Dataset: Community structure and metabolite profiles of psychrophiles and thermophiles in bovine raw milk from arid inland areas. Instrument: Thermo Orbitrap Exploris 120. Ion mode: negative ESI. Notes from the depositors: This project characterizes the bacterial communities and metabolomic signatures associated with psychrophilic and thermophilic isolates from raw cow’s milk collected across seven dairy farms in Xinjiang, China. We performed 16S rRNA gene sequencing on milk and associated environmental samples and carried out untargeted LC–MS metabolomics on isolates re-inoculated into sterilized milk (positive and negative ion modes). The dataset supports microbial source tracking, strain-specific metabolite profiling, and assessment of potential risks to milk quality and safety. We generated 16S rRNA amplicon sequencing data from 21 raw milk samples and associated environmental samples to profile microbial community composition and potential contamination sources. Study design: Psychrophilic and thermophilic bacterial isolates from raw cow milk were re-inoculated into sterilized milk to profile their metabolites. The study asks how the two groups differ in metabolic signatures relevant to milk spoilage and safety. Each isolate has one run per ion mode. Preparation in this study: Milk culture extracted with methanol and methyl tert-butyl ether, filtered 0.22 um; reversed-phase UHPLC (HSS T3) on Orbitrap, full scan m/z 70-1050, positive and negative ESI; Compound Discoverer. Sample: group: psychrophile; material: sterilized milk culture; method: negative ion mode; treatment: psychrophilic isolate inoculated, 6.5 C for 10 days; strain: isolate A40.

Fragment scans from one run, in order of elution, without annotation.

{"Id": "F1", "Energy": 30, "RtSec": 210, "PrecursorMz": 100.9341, "ions": [[100.934,7827],[73.030,10000],[59.014,3101],[57.035,1964]]}

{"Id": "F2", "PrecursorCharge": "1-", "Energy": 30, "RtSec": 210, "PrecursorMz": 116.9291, "ions": [[116.929,10000],[99.926,200],[73.030,190]]}

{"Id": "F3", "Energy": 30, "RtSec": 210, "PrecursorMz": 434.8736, "ions": [[325.119,1400],[304.915,1395],[174.957,10000],[57.305,1335]]}

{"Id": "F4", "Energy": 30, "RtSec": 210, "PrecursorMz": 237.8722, "ions": [[237.873,10000],[91.012,2617],[83.079,2479],[66.533,2737]]}

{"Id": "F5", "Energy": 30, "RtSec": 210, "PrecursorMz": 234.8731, "ions": [[234.874,10000],[147.418,4146],[120.086,3447],[114.340,4131],[97.641,3242],[70.233,3933],[65.982,3181]]}

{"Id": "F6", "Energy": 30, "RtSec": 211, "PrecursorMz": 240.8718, "ions": [[240.870,10000],[183.799,2009],[140.125,1958],[137.972,1855],[64.008,2072]]}

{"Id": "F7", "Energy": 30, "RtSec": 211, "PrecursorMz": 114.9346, "ions": [[114.935,10000],[106.622,1046],[74.678,1131],[61.633,1053]]}

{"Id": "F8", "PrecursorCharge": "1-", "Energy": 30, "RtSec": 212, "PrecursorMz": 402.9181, "ions": [[199.751,5034],[174.957,10000],[137.720,4536],[90.114,4326]]}

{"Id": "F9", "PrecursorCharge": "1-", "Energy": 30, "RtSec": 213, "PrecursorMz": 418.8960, "ions": [[406.362,1332],[243.983,1411],[174.957,10000],[76.498,1346],[67.193,1144]]}

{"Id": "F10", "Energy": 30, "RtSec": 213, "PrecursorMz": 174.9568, "ions": [[174.957,743],[146.962,10000],[118.967,829],[44.998,2006]]}

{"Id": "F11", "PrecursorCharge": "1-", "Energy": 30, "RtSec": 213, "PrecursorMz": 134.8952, "ions": [[134.895,10000],[83.919,428],[54.902,434]]}

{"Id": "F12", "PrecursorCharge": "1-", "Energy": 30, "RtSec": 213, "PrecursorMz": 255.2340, "ions": [[255.234,10000],[196.913,2778]]}

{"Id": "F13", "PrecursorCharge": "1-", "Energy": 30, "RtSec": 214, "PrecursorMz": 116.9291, "ions": [[116.929,10000],[99.926,203],[73.030,175]]}

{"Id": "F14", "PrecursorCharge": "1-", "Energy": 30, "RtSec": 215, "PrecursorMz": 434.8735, "ions": [[220.049,2246],[174.958,10000],[165.401,2377],[52.627,2048]]}

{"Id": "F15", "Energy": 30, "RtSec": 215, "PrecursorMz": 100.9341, "ions": [[100.934,8195],[90.893,1428],[73.030,10000],[59.014,3775],[57.035,3016]]}

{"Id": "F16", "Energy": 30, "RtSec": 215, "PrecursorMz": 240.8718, "ions": [[240.872,10000],[226.329,2771],[182.363,3120],[163.580,3184],[89.369,2891],[78.265,2876]]}

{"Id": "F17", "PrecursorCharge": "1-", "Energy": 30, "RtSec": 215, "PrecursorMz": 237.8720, "ions": [[237.872,10000],[151.960,3455],[113.121,3181],[77.070,2854]]}

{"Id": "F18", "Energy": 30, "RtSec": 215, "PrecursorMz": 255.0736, "ions": [[199.973,10000],[135.965,9621],[89.862,9440]]}

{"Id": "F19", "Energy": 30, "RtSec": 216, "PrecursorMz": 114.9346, "ions": [[114.935,10000],[44.361,972]]}

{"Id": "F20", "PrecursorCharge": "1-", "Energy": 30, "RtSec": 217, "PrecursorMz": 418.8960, "ions": [[205.595,1255],[174.957,10000],[104.030,1549],[76.874,1342]]}

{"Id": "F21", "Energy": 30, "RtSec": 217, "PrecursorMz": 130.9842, "ions": [[111.341,7036],[102.989,10000],[55.663,7345],[50.904,7378],[49.727,7384]]}

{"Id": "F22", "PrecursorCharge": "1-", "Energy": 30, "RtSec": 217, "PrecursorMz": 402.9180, "ions": [[174.957,10000],[155.125,5938],[90.473,5610],[73.280,6133],[55.029,7891]]}

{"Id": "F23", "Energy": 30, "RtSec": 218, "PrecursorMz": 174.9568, "ions": [[174.957,867],[146.962,10000],[118.967,797],[44.998,1899]]}

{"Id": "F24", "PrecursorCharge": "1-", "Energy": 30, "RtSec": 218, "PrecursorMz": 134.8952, "ions": [[134.895,10000],[115.095,409],[51.921,343]]}

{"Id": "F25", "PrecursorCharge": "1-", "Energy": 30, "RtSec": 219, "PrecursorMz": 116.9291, "ions": [[116.929,10000],[99.926,209],[73.030,152]]}

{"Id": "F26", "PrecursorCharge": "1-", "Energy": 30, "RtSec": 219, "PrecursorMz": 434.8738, "ions": [[304.920,2693],[197.843,1833],[174.956,10000],[108.424,1932],[106.465,1785],[55.465,1990]]}

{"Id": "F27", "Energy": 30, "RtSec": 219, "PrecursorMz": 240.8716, "ions": [[240.872,10000],[75.733,2795],[53.013,2435]]}

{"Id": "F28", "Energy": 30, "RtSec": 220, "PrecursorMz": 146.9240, "ions": [[118.967,10000],[102.934,3159],[52.032,1571],[48.907,1660],[44.998,5698]]}

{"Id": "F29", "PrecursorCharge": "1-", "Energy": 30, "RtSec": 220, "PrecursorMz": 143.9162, "ions": [[143.916,3035],[100.927,379],[99.926,10000]]}

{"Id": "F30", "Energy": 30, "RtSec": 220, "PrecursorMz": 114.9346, "ions": [[114.935,10000],[102.990,837],[56.481,854],[56.066,820]]}

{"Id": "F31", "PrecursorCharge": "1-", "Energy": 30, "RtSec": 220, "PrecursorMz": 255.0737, "ions": [[130.149,8191],[105.925,8570],[93.968,8099],[93.961,10000]]}

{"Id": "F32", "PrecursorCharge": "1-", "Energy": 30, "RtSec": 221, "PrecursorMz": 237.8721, "ions": [[237.873,10000],[185.391,4497],[74.931,4219]]}

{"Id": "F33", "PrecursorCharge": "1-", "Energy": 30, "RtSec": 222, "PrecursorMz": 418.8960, "ions": [[284.161,2495],[174.957,10000],[119.860,2161],[76.993,2310]]}

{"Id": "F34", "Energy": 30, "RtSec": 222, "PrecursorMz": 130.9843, "ions": [[107.876,5666],[102.990,10000],[77.039,4799],[47.041,5393],[44.035,5249]]}

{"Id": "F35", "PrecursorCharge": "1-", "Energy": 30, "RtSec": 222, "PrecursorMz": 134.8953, "ions": [[135.045,402],[134.895,10000],[134.048,909]]}

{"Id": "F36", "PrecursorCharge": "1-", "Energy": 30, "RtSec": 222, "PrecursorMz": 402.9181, "ions": [[351.737,3882],[333.524,5186],[174.957,10000],[158.980,4365],[152.593,4077],[75.750,4243],[70.240,4033],[68.443,5220],[54.767,4563]]}

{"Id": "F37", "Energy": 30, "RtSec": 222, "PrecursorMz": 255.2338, "ions": [[255.235,10000],[117.462,2373]]}

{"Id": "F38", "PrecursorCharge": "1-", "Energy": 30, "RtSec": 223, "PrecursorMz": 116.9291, "ions": [[116.929,10000],[99.926,188],[73.030,143]]}

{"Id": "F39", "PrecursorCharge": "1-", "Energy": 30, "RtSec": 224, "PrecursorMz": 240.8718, "ions": [[240.872,10000],[170.781,2129],[122.915,2450],[83.146,2216],[79.409,2661],[79.363,2185],[70.164,2095],[63.560,2284]]}

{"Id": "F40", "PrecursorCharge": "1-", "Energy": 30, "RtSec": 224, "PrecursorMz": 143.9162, "ions": [[143.917,2483],[99.926,10000],[87.308,570],[82.446,554],[55.545,627],[53.460,628],[46.877,540],[46.751,529],[41.888,563]]}

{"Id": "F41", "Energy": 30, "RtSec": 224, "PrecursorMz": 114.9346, "ions": [[114.935,10000],[50.866,763]]}

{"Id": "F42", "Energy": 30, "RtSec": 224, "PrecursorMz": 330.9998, "ions": [[172.140,9487],[149.473,8911],[131.829,10000],[103.438,9976],[72.393,9858],[57.413,8521]]}

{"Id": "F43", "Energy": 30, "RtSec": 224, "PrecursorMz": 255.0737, "ions": [[226.741,10000],[193.182,9022],[166.197,7944],[158.940,9868],[117.060,8311],[84.009,8194]]}

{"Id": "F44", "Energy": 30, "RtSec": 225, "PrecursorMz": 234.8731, "ions": [[234.873,10000],[166.173,9619],[82.073,8564],[63.025,7637]]}

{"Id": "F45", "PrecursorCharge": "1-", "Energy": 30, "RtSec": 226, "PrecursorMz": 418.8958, "ions": [[233.484,2119],[174.956,10000],[91.752,2314]]}

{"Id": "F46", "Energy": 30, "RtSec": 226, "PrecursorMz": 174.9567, "ions": [[174.957,753],[146.962,10000],[118.967,916],[44.998,2084]]}

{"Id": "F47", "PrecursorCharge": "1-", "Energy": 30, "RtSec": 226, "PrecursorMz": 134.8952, "ions": [[135.032,450],[134.895,10000],[134.867,352],[134.048,701]]}

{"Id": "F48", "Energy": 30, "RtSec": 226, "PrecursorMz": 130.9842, "ions": [[102.989,10000],[49.739,4754]]}

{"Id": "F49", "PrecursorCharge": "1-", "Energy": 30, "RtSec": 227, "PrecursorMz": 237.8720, "ions": [[237.871,10000],[194.907,4844],[118.105,4666],[87.066,5015],[70.028,4639]]}

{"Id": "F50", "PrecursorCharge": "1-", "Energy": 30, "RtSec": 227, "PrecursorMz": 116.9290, "ions": [[116.929,10000],[99.926,211],[73.030,119]]}

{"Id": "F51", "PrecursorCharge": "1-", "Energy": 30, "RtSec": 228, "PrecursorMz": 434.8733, "ions": [[385.152,1865],[198.581,1768],[189.589,1935],[174.957,10000],[135.403,1730],[91.456,1802],[87.951,1880]]}

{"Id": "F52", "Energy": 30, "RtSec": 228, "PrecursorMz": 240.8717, "ions": [[240.870,10000],[200.950,2008],[110.093,1758],[84.025,1619]]}

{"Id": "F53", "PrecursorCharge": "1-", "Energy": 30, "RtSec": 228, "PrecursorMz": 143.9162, "ions": [[143.916,3186],[125.512,540],[99.926,10000],[75.657,594],[57.180,528],[55.232,478],[45.256,517],[44.083,593],[42.632,471]]}

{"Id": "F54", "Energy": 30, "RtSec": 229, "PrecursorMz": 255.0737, "ions": [[237.871,10000],[132.182,7777],[84.771,6985],[84.273,6882],[64.157,6757]]}

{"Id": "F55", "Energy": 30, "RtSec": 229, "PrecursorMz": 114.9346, "ions": [[114.935,10000],[102.989,776],[101.172,752],[87.680,744],[78.203,838],[40.113,732]]}

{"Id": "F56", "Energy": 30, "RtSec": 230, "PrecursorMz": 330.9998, "ions": [[321.604,8262],[275.848,7061],[160.360,7534],[159.363,7202],[146.965,6768],[110.671,10000],[101.058,8833]]}

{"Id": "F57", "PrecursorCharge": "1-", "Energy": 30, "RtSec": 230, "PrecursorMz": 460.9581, "ions": [[399.229,9028],[394.435,9121],[352.349,10000],[316.245,9160],[79.046,9619]]}

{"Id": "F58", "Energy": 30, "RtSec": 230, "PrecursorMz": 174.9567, "ions": [[174.957,822],[146.962,10000],[130.060,290],[118.967,930],[44.998,2070]]}

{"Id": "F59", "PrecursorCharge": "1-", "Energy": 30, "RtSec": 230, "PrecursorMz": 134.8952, "ions": [[134.895,10000],[100.132,364],[62.903,314],[60.897,357]]}

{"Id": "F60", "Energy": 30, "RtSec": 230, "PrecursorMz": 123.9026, "ions": [[123.903,10000],[94.030,2551],[93.874,1497],[86.955,1481]]}

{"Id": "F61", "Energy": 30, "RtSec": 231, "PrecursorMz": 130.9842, "ions": [[102.990,10000],[85.030,6452]]}

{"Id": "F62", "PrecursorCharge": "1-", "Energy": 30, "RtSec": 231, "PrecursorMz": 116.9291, "ions": [[116.929,10000],[99.926,203],[73.030,133]]}

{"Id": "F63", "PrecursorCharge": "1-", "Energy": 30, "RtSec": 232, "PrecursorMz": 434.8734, "ions": [[193.230,1815],[174.957,10000],[131.405,2069],[115.663,1859]]}

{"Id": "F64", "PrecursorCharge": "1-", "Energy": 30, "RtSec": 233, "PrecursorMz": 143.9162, "ions": [[143.916,3047],[99.926,10000],[93.265,593],[72.381,597],[60.540,595],[60.397,589],[49.687,551]]}

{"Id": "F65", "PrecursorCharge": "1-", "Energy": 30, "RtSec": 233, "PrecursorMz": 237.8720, "ions": [[237.872,10000],[150.781,3809],[87.261,3518],[77.252,4365],[66.796,3464],[63.716,3247]]}

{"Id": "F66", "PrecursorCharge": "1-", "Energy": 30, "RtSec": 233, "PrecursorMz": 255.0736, "ions": [[244.548,8577],[105.393,8903],[56.742,10000],[54.132,9582]]}

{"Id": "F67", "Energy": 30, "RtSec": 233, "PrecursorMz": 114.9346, "ions": [[114.935,10000],[104.074,538],[84.976,648]]}

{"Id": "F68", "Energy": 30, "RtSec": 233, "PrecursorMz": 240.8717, "ions": [[240.872,10000],[174.602,2595],[118.746,2727],[116.693,2241],[75.424,2191],[58.880,2318]]}

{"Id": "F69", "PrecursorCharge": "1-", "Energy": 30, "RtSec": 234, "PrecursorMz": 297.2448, "ions": [[297.246,10000],[282.202,2620],[220.233,2585],[100.347,2805],[71.118,2737],[65.856,2444],[62.514,2384]]}

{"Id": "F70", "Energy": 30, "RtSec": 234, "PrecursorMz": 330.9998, "ions": [[140.148,9968],[105.143,9436],[82.059,10000]]}

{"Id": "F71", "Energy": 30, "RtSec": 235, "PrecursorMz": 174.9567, "ions": [[174.957,811],[146.962,10000],[130.060,212],[118.967,939],[44.998,2037]]}

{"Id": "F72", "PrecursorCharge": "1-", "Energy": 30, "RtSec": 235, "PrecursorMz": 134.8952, "ions": [[135.033,359],[134.895,10000],[134.867,412],[134.049,493]]}

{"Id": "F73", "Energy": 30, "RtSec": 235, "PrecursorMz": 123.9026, "ions": [[123.903,10000],[94.030,2118],[58.087,1017]]}

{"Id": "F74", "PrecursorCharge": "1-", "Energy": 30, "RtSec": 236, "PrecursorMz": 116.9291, "ions": [[116.929,10000],[99.926,208],[73.030,144]]}

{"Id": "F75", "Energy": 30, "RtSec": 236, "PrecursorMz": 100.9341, "ions": [[100.934,10000],[73.030,7749],[59.014,2949],[57.035,1847]]}

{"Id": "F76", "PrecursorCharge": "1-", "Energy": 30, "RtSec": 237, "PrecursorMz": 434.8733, "ions": [[238.520,2534],[214.625,2510],[174.957,10000],[135.558,2527],[98.977,2438],[77.007,2480],[74.817,2380],[55.834,2296],[54.183,2406]]}

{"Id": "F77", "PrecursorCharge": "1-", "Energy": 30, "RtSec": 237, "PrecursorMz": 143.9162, "ions": [[143.916,3159],[135.224,520],[114.208,639],[99.926,10000],[79.221,466],[76.011,474],[72.802,470]]}

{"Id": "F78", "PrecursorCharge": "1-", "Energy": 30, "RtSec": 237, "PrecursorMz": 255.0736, "ions": [[237.873,10000],[126.841,6507],[119.861,5480]]}

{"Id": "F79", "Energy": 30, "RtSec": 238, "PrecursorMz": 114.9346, "ions": [[114.935,10000],[101.239,538],[74.725,564]]}

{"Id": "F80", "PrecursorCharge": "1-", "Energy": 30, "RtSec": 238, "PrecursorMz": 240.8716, "ions": [[240.872,10000],[206.096,3259],[142.823,3420],[95.930,3025],[92.864,2742],[57.088,3721]]}

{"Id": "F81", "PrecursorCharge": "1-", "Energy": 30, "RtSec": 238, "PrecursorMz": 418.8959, "ions": [[206.394,1927],[174.957,10000],[165.483,1890],[158.979,2161],[80.827,1742]]}

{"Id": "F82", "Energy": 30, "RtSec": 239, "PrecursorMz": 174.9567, "ions": [[174.957,898],[146.962,10000],[130.060,244],[118.967,934],[112.049,210],[44.998,2032]]}

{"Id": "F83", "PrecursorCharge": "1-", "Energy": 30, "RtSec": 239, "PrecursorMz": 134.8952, "ions": [[135.032,312],[134.895,10000],[134.867,391],[134.048,475]]}

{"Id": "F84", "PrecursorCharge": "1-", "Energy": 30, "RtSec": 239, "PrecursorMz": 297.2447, "ions": [[297.246,10000],[248.357,2961],[203.575,2556],[153.181,2366],[83.515,2213],[50.709,2588]]}

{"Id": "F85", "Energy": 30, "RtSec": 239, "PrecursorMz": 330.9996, "ions": [[251.156,8892],[171.001,8989],[166.885,9189],[142.840,10000]]}

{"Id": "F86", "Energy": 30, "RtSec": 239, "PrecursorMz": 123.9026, "ions": [[123.903,10000],[114.260,842],[94.030,1263],[90.214,714],[54.848,747]]}

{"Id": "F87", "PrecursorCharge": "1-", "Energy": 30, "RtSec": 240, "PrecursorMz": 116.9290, "ions": [[116.929,10000],[99.926,196],[73.030,129]]}

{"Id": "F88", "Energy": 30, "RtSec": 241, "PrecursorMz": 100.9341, "ions": [[100.934,10000],[73.030,5317],[59.014,1368],[57.035,1353]]}

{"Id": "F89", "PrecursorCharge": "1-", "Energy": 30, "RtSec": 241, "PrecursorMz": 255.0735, "ions": [[237.872,10000],[134.833,6443],[126.063,6050],[67.965,6794],[57.994,5662],[52.924,6061]]}

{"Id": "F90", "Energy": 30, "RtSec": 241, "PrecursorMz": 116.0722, "ions": [[116.072,10000],[99.926,3684]]}

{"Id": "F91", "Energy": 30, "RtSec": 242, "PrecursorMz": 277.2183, "ions": [[277.220,10000],[185.065,3286],[173.731,2920],[148.548,2639],[68.419,2607],[55.061,2610],[51.310,2573],[50.269,2510]]}
